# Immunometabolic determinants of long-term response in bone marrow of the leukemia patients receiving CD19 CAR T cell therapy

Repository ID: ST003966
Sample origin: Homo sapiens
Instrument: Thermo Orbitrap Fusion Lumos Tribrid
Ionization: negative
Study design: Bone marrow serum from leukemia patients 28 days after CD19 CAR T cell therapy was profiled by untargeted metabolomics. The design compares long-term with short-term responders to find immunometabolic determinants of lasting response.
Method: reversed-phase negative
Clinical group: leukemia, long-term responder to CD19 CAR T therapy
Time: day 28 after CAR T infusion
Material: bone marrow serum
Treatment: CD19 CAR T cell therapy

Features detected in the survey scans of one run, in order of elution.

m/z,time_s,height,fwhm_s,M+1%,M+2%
239.9031,459,4.9e5,30,-,-
196.9844,459,2.2e5,22,-,-
219.8455,459,2.2e5,10,-,-
145.9308,460,7.0e5,73,-,-
144.9235,460,2.2e5,18,-,-
190.9285,460,4.0e5,73,-,-
494.1933,460,3.7e5,2,-,-
171.1027,460,3.2e5,6,-,-
267.1236,460,2.7e5,3,-,-
445.1905,460,2.5e5,3,-,-
168.9894,461,3.8e5,30,-,-
121.0444,461,3.5e5,119,-,-
387.1847,461,2.3e5,4,-,-
239.0925,461,9.3e5,2,-,-
211.0975,461,2.0e5,3,-,-
223.0953,462,4.7e5,2,-,-
479.2289,462,2.2e5,2,-,-
622.3238,462,2.8e5,3,-,-
465.3052,462,2.7e5,4,-,-
223.0199,463,2.8e5,40,-,-
273.1707,463,2.2e5,3,-,-
193.0094,463,2.0e5,18,-,-
875.3546,464,1.1e6,2,51,-
180.9735,464,5.0e5,41,-,-
115.9207,464,3.7e5,18,-,-
173.0031,464,2.2e5,29,-,-
464.3019,464,1.1e6,5,-,-
211.0000,464,5.4e5,17,-,-
463.1590,465,1.0e6,2,-,-
213.1132,465,8.4e5,3,-,-
143.0714,465,7.2e5,7,9,-
269.1394,465,5.9e5,3,-,-
267.1237,465,4.8e5,2,-,-
481.2445,465,4.7e5,3,-,-
159.1027,465,4.0e5,3,-,-
350.0129,465,3.4e5,3,-,-
257.1395,466,9.6e5,3,14,-
433.2083,467,5.8e5,3,20,-
231.1602,467,2.5e5,3,-,-
407.2806,468,5.5e5,2,-,-
331.1917,468,5.4e5,2,-,-
225.1133,468,3.2e5,2,-,-
445.1904,468,2.1e5,3,-,-
508.0673,468,1.3e6,2,41,-
555.0810,468,1.2e6,2,27,-
545.1253,468,7.5e5,3,-,-
539.1083,468,5.7e5,2,-,-
279.1235,468,5.1e5,3,-,-
545.0782,468,5.0e5,2,-,-
301.1059,468,4.3e5,2,-,-
151.0401,468,4.1e5,2,-,-
577.0622,468,3.5e5,2,-,-
576.0548,468,3.4e5,2,-,-
107.0502,468,3.1e5,2,-,-
600.2852,468,2.8e5,3,-,-
544.0442,468,2.5e5,2,-,-
629.3548,469,1.2e6,2,37,-
241.0105,469,8.1e5,39,-,-
537.2706,469,5.9e5,3,-,-
680.3657,469,5.0e5,3,37,-
255.0261,469,3.6e5,62,-,-
636.3761,469,3.3e5,3,-,-
432.0145,469,1.2e6,2,19,-
564.1593,469,3.4e5,3,-,-
352.0573,469,2.1e5,2,-,-
549.1955,470,5.8e5,2,-,-
464.3019,470,4.0e5,2,-,-
509.1641,470,3.5e5,3,-,-
466.0503,471,4.6e5,2,-,-
342.2286,471,2.9e5,2,-,-
429.1769,471,2.5e5,2,-,-
213.1132,471,4.7e5,3,-,-
627.3754,472,5.1e5,5,38,-
514.2842,472,2.0e5,3,-,-
228.1605,472,7.2e5,3,-,-
389.0911,472,7.1e5,3,20,-
616.2799,473,3.4e5,3,-,-
461.1092,473,2.8e5,2,-,-
291.1216,474,2.7e5,3,-,-
478.0019,475,1.3e6,3,17,13
201.0227,475,7.7e5,3,14,-
253.1346,475,7.4e5,2,-,-
279.1235,475,6.1e5,3,-,-
525.2705,475,2.5e5,3,-,-
259.1550,475,2.3e5,12,-,-
151.0401,475,2.1e5,3,-,-
514.2116,475,1.1e6,2,25,-
293.0127,475,7.3e5,4,15,-
519.2600,475,3.1e5,2,-,-
527.2477,475,2.4e5,2,-,-
672.3064,475,2.0e5,4,46,-
448.0095,476,7.0e5,2,-,-
511.2549,476,5.8e5,3,22,-
488.1928,476,4.9e5,2,-,-
155.0714,476,2.5e5,7,-,-
199.0071,476,8.1e5,3,-,-
476.1830,477,4.2e5,3,-,-
259.0098,477,3.4e5,16,-,-
643.3703,477,3.2e5,3,-,-
463.1588,477,2.6e5,2,-,-
467.1925,477,2.5e5,2,-,-
200.1292,478,3.9e5,2,-,-
259.0010,479,1.4e6,52,7,-
554.0728,479,1.1e6,4,-,-
301.1059,479,9.9e5,3,18,-
113.0244,479,8.9e5,3,-,-
211.0975,479,7.7e5,3,-,-
544.0443,479,6.1e5,5,41,28
545.0784,479,6.0e5,5,30,-
934.3043,479,5.4e5,4,-,-
511.0757,479,4.7e5,5,27,32
499.1202,479,4.1e5,5,-,-
613.1132,479,2.4e5,5,-,-
167.1078,479,2.3e5,4,-,-
228.9906,479,1.2e6,9,-,-
231.0065,479,4.4e5,9,-,-
229.1445,479,2.2e5,4,-,-
345.0378,479,2.0e5,52,-,-
525.2705,480,9.8e5,2,-,-
225.1133,480,7.1e5,3,-,-
462.2861,480,4.5e5,2,-,-
208.9843,480,4.2e5,10,-,-
607.3145,480,3.9e5,2,-,-
933.3009,480,1.2e6,4,-,-
545.1254,480,1.0e6,5,28,-
271.1550,480,8.6e5,3,-,-
539.1085,480,8.0e5,5,25,-
577.0624,480,5.5e5,5,28,24
253.1346,480,5.0e5,3,-,-
253.1082,480,4.8e5,3,-,-
955.2830,480,4.3e5,4,48,-
964.2313,480,4.0e5,4,-,-
576.0550,480,3.8e5,5,-,-
279.1236,480,3.7e5,5,-,-
517.0830,480,3.4e5,5,-,-
493.1120,480,3.0e5,5,-,-
543.1158,480,3.0e5,5,-,-
950.4884,480,2.8e5,5,-,-
437.1457,480,2.6e5,3,-,-
535.0967,480,2.6e5,5,-,-
976.5040,480,2.5e5,5,55,-
607.0965,480,2.5e5,5,-,-
949.2678,480,2.4e5,4,-,-
113.7888,480,2.1e5,5,-,-
176.9979,481,5.1e5,16,-,-
519.0792,481,2.2e5,5,-,-
313.1196,482,5.6e5,2,-,-
387.1847,482,4.8e5,3,26,-
471.1510,482,2.5e5,11,-,-
283.1550,482,2.5e5,6,-,-
345.2282,483,3.7e5,2,-,-
215.1288,483,1.2e6,3,14,-
392.2113,483,1.1e6,3,-,-
491.3162,483,9.6e5,3,-,-
535.3061,483,7.9e5,3,-,-
553.2293,483,7.8e5,2,29,-
406.2272,483,6.1e5,3,-,-
476.2325,483,3.7e5,3,-,-
640.3709,484,2.0e5,3,-,-
583.2737,484,3.1e5,3,-,-
305.1608,485,3.9e5,3,-,-
775.6795,485,1.0e6,2,-,-
525.2705,485,9.7e5,3,34,-
407.2806,485,4.6e5,2,-,-
563.2863,485,2.9e5,2,-,-
797.4330,486,8.6e5,3,52,-
416.0780,486,4.0e5,2,-,-
481.2080,486,3.8e5,4,-,-
285.1707,486,3.3e5,3,-,-
361.1247,486,2.7e5,3,-,-
891.3495,486,2.4e5,3,58,-
379.0877,486,2.2e5,2,-,-
355.1075,486,2.1e5,2,-,-
223.0976,487,2.9e5,4,-,-
269.1394,487,5.7e5,2,-,-
438.2265,487,5.5e5,2,-,-
623.3440,487,3.3e5,3,-,-
159.1027,488,1.4e6,5,10,-
313.1196,488,7.1e5,2,-,-
553.2768,488,3.5e5,2,-,-
429.1955,489,1.4e6,2,-,-
499.2009,489,1.2e6,2,25,-
283.1549,489,2.6e5,3,-,-
601.2144,490,9.6e5,2,-,-
587.2839,490,2.9e5,2,-,-
528.2940,490,2.1e5,4,-,-
227.1289,490,9.8e5,5,14,-
273.1706,490,3.4e5,3,-,-
455.2476,490,2.9e5,12,-,-
429.2131,490,2.6e5,4,-,-
553.2294,491,3.6e5,2,-,-
681.3473,491,3.3e5,2,-,-
343.0856,491,2.9e5,4,-,-
323.0727,492,2.7e5,2,-,-
467.2653,493,2.9e5,4,-,-
493.2444,493,2.1e5,2,-,-
767.3509,493,2.1e5,4,-,-
225.1497,493,6.5e5,3,-,-
537.2947,493,6.3e5,3,-,-
495.2600,493,3.6e5,4,-,-
544.2587,494,6.1e5,5,32,-
383.1533,494,6.0e5,4,-,-
423.2757,494,5.2e5,2,-,-
421.1485,494,4.1e5,2,-,-
589.2998,494,3.3e5,4,-,-
222.1136,494,3.2e5,2,-,-
469.2111,494,2.6e5,5,-,-
261.1526,494,2.4e5,12,-,-
513.2705,494,1.4e6,3,26,-
301.2022,494,4.0e5,4,-,-
329.2335,495,5.5e5,3,-,-
583.3126,495,4.6e5,4,-,-
313.1195,495,4.0e5,2,-,-
429.1769,496,7.6e5,3,-,-
627.3755,496,6.7e5,3,-,-
505.2657,496,4.1e5,3,-,-
239.1289,496,3.6e5,4,-,-
313.0361,496,2.0e5,3,-,-
381.0286,496,6.2e5,3,-,-
465.3225,496,2.0e5,5,-,-
209.0036,497,4.6e5,60,-,-
267.1237,497,2.7e5,2,-,-
786.3926,497,2.5e5,4,-,-
180.9895,497,8.4e5,21,-,-
146.9875,497,5.1e5,5,-,-
579.2787,497,3.5e5,2,-,-
185.0031,497,3.4e5,25,-,-
164.9969,497,3.4e5,49,-,-
609.3649,497,3.2e5,3,-,-
190.9935,497,3.1e5,56,-,-
178.2955,497,2.2e5,14,-,-
294.9830,497,2.0e5,7,-,-
587.2349,498,7.8e5,3,-,-
274.9951,498,7.8e5,72,-,-
407.2806,498,7.2e5,4,-,-
453.2861,498,4.4e5,2,-,-
532.2896,498,3.3e5,4,-,-
580.3131,498,3.3e5,2,-,-
183.1026,498,2.2e5,8,-,-
223.0001,498,1.0e6,28,-,-
623.3444,498,5.0e5,3,-,-
297.1708,498,5.0e5,3,-,-
205.0093,498,4.1e5,37,-,-
518.2283,498,2.0e5,5,59,-
516.2941,499,6.8e5,2,-,-
514.2084,499,4.8e5,6,35,-
431.2292,500,3.5e5,5,-,-
443.2113,500,2.4e5,3,-,-
408.2842,500,2.2e5,3,-,-
591.3030,500,2.0e5,3,-,-
549.2894,500,6.1e5,16,39,-
603.2299,500,4.5e5,2,-,-
174.9988,501,5.1e5,5,-,-
497.2758,501,5.1e5,2,-,-
287.0323,501,4.5e5,35,-,-
273.0166,501,1.0e6,52,-,-
261.0743,501,9.0e5,3,-,-
509.2391,501,6.2e5,3,-,-
561.3221,501,5.0e5,2,-,-
253.0102,501,3.8e5,71,-,-
431.2112,501,2.0e5,3,-,-
625.3599,502,5.4e5,3,-,-
417.2134,502,5.0e5,5,-,-
499.2917,502,3.0e5,2,-,-
311.2230,502,1.1e6,2,-,-
224.5635,502,3.3e5,28,-,-
233.0041,502,3.2e5,58,-,-
487.2551,502,2.5e5,9,-,-
660.1687,503,9.6e5,2,-,-
255.0063,503,6.4e5,53,-,-
621.4015,503,5.1e5,2,-,-
283.0198,503,3.1e5,68,-,-
769.4021,503,3.0e5,4,-,-
327.2178,503,2.0e5,17,-,-
419.2291,504,4.6e5,4,-,-
224.0619,504,1.2e6,28,-,-
192.9894,504,1.0e6,48,-,-
263.1264,504,7.8e5,2,-,-
179.0125,504,2.2e5,30,-,-
357.1013,504,2.0e5,2,-,-
253.1445,505,1.1e6,3,-,-
238.9948,505,1.0e6,12,-,-
465.2495,505,1.0e6,5,28,-
504.2818,505,7.9e5,3,-,-
313.1196,505,6.2e5,2,-,-
551.2499,505,4.8e5,2,-,-
609.3647,505,2.7e5,2,-,-
192.9288,505,2.2e5,30,-,-
274.9760,505,2.0e5,2,-,-
218.9884,505,1.1e6,5,-,-
260.9974,505,7.3e5,15,-,-
527.2507,505,3.8e5,4,-,-
198.9824,505,2.8e5,18,-,-
526.2481,506,5.0e5,5,-,-
609.3169,506,3.2e5,4,-,-
634.3342,506,2.9e5,29,-,-
378.9842,506,2.0e5,8,-,-
464.0041,507,1.1e6,3,-,-
301.0112,507,7.0e5,68,-,-
265.0102,507,5.6e5,65,-,-
586.3057,507,5.1e5,2,-,-
130.9925,507,4.8e5,9,-,-
194.9880,507,4.8e5,37,-,-
231.9317,507,3.4e5,71,-,-
178.2975,507,2.4e5,14,-,-
116.9957,507,4.3e5,72,-,-
584.2902,507,3.6e5,3,-,-
200.9979,507,2.4e5,43,-,-
539.0171,507,2.0e5,20,-,-
491.2862,508,6.4e5,4,-,-
605.3336,508,5.5e5,2,-,-
572.3262,508,8.5e5,4,34,-
197.0031,508,5.9e5,35,-,-
273.0801,508,2.7e5,4,-,-
443.1563,508,2.1e5,2,-,-
132.9907,508,2.0e5,32,-,-
215.0513,509,1.2e6,3,-,-
495.2601,509,4.3e5,2,-,-
598.2906,509,2.7e5,5,-,-
128.9966,509,2.5e5,53,-,-
234.9835,509,2.3e5,16,-,-
225.0746,509,2.2e5,4,-,-
293.1161,509,2.1e5,9,-,-
499.2912,510,1.1e6,2,-,-
365.2001,510,5.7e5,2,-,-
154.9926,510,5.0e5,36,-,-
169.0082,510,3.3e5,40,-,-
287.2228,510,3.0e5,8,-,-
212.9972,510,4.5e5,29,-,-
284.9802,510,3.6e5,24,-,-
202.9937,511,7.9e5,21,-,-
299.1865,511,5.1e5,6,-,-
673.3083,511,2.9e5,3,-,-
217.0093,511,2.9e5,36,-,-
481.3133,511,8.6e5,24,21,-
489.2708,511,3.8e5,11,-,-
259.0195,511,2.0e5,21,-,-
587.2350,512,9.4e5,2,-,-
253.1445,512,7.8e5,5,-,-
307.0317,512,6.7e5,4,-,-
411.1850,512,6.0e5,2,-,-
207.0052,512,4.5e5,42,-,-
211.0187,512,2.6e5,17,-,-
479.0350,512,2.0e5,8,-,-
524.2994,513,9.8e5,2,-,-
186.9988,513,8.4e5,43,-,-
745.5511,513,3.0e5,13,-,-
270.9816,513,2.5e5,10,-,-
129.9363,513,2.2e5,16,-,-
216.9900,513,2.2e5,6,-,-
311.1865,513,2.1e5,3,-,-
327.2655,513,6.0e5,2,-,-
828.5763,513,2.6e5,12,-,-
805.5790,513,2.4e5,12,-,-
379.0399,513,2.0e5,19,-,-
220.9843,514,1.1e6,9,-,-
465.3222,514,9.9e5,2,-,-
608.3189,514,4.3e5,25,-,-
516.3180,514,4.1e5,3,-,-
530.3020,514,3.8e5,25,-,-
306.9830,514,3.3e5,8,-,-
410.9910,514,2.6e5,23,-,-
239.0131,514,2.4e5,49,-,-
213.0227,514,3.5e5,4,-,-
445.2447,514,3.1e5,4,-,-
641.3550,514,3.1e5,7,-,-
612.2618,514,2.2e5,19,-,-
248.9792,515,4.3e5,5,-,-
229.0094,516,8.8e5,22,-,-
251.0925,516,8.4e5,3,-,-
315.0274,516,4.4e5,40,-,-
269.0219,516,4.3e5,42,-,-
237.0157,516,2.9e5,40,-,-
227.1290,516,2.5e5,2,-,-
489.2132,516,1.0e6,2,-,-
214.9937,516,9.3e5,34,-,-
495.2967,516,9.0e5,3,-,-
343.0197,516,6.9e5,62,-,-
363.0763,517,9.4e5,5,-,-
315.1814,517,4.0e5,2,-,-
381.0177,517,1.1e6,78,-,-
329.0040,517,9.8e5,63,-,-
403.9890,517,8.5e5,3,-,-
319.0388,517,7.8e5,18,-,-
321.0175,517,7.6e5,76,-,-
395.0345,517,6.6e5,29,-,-
387.0565,517,5.5e5,4,-,-
405.9859,517,4.2e5,3,-,-
347.0333,517,4.0e5,62,-,-
303.0269,517,3.9e5,62,-,-
166.9927,517,3.2e5,47,-,-
343.0944,517,3.1e5,2,-,-
409.0506,517,3.0e5,16,-,-
441.0572,517,2.3e5,17,-,-
637.1579,518,1.4e6,3,41,46
362.0464,518,1.4e6,3,24,-
635.1570,518,1.3e6,3,-,-
420.0523,518,1.3e6,3,29,-
305.0231,518,1.2e6,41,-,-
319.0020,518,1.2e6,60,-,-
